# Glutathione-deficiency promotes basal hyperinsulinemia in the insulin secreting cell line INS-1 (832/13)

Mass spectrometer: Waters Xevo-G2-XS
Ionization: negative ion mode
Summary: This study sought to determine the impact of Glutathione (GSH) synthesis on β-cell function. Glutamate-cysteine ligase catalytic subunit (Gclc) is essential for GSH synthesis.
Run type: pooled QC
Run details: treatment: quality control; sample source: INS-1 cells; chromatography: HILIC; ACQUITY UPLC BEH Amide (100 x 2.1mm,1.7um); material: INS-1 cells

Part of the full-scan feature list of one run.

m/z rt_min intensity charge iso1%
452.275 3.02 1.4e5 1 19
530.301 3.02 3.1e5 1 18
833.519 3.04 1.4e5 - -
139.985 3.08 2.3e6 - -
141.979 3.08 1.9e5 1 3
909.551 3.12 1.7e5 1 44
911.564 3.12 9.8e4 1 37
885.550 3.13 2.4e6 1 51
883.535 3.13 1.9e6 1 47
885.848 3.13 1.2e5 1 9
881.520 3.14 2.9e5 1 45
857.521 3.15 1.6e6 1 38
833.521 3.18 1.6e5 - -
298.070 3.21 1.1e5 1 9
352.128 3.28 1.2e5 1 17
448.308 3.35 7.8e5 1 22
267.073 3.35 2.5e5 - -
240.190 3.35 1.2e5 - -
314.208 3.38 1.3e5 1 15
166.017 3.39 6.9e5 1 4
152.001 3.39 6.2e5 - -
245.060 3.39 3.4e5 1 9
289.151 3.39 2.9e5 - -
279.101 3.39 2.6e5 1 10
288.146 3.39 2.0e5 - -
196.028 3.39 1.2e5 - -
198.954 3.40 1.2e5 - -
258.922 3.41 1.5e5 - -
443.254 3.43 1.1e5 1 21
212.074 3.51 6.1e5 - -
134.046 3.53 1.4e5 1 5
252.156 3.54 7.1e5 - -
190.037 3.54 4.9e5 1 7
251.152 3.54 3.5e5 - -
241.118 3.54 1.2e5 1 10
187.042 3.58 1.1e5 1 7
263.106 3.74 8.0e5 1 9
245.057 3.76 1.6e5 1 9
245.060 3.76 1.6e5 1 9
526.165 3.94 1.6e5 1 23
164.072 3.98 2.9e6 1 12
147.043 3.99 4.1e5 1 7
203.082 4.02 1.2e6 1 10
130.088 4.09 2.5e6 1 10
130.088 4.26 2.6e6 1 10
283.163 4.27 1.4e5 1 11
299.138 4.28 2.1e6 1 11
637.237 4.29 1.0e5 1 21
214.049 4.29 1.7e5 1 6
228.063 4.30 4.5e5 1 7
218.103 4.33 1.5e5 1 8
646.876 4.39 8.2e5 1 9
548.898 4.39 7.5e5 1 8
338.928 4.39 7.1e5 1 5
436.906 4.39 5.4e5 1 6
744.853 4.39 3.8e5 1 11
632.860 4.39 3.8e5 1 8
534.884 4.39 2.6e5 1 7
730.838 4.39 1.9e5 1 11
842.832 4.39 1.6e5 1 14
240.952 4.39 1.4e5 1 4
828.817 4.39 1.0e5 1 14
352.946 4.40 3.0e6 1 5
450.922 4.40 1.9e6 1 6
156.991 4.40 1.9e6 1 3
254.967 4.40 7.7e5 1 5
142.975 4.40 2.1e5 1 3
246.020 4.40 1.8e5 1 7
148.043 4.45 2.3e5 1 5
335.049 4.45 1.6e5 1 10
134.046 4.48 1.3e5 1 5
367.106 4.58 6.4e5 1 10
366.110 4.58 1.2e5 - -
286.976 4.60 2.5e5 - -
451.139 4.61 9.9e4 1 16
124.008 4.63 2.2e6 - -
126.003 4.63 1.3e5 1 2
79.956 4.63 1.1e5 - -
286.979 4.63 8.7e5 - -
288.974 4.63 1.1e5 1 5
383.067 4.64 1.4e5 - -
279.043 4.65 2.7e5 - -
271.107 4.66 2.4e6 1 9
214.049 4.66 2.5e5 1 6
581.178 4.66 1.4e5 1 18
524.118 4.66 9.8e4 1 16
116.071 4.67 1.6e6 1 4
335.102 4.68 5.0e5 1 11
218.022 4.68 2.5e5 1 7
278.042 4.68 1.8e5 - -
437.051 4.69 2.5e5 1 14
180.066 4.70 2.1e6 1 8
399.097 4.70 8.6e5 1 14
383.066 4.71 1.9e5 1 21
360.129 4.72 2.9e5 1 12
221.095 4.73 1.5e5 1 8
367.106 4.76 2.1e6 1 11
366.110 4.76 4.9e5 - -
259.119 4.76 3.8e5 1 11
326.126 4.76 3.4e5 1 12
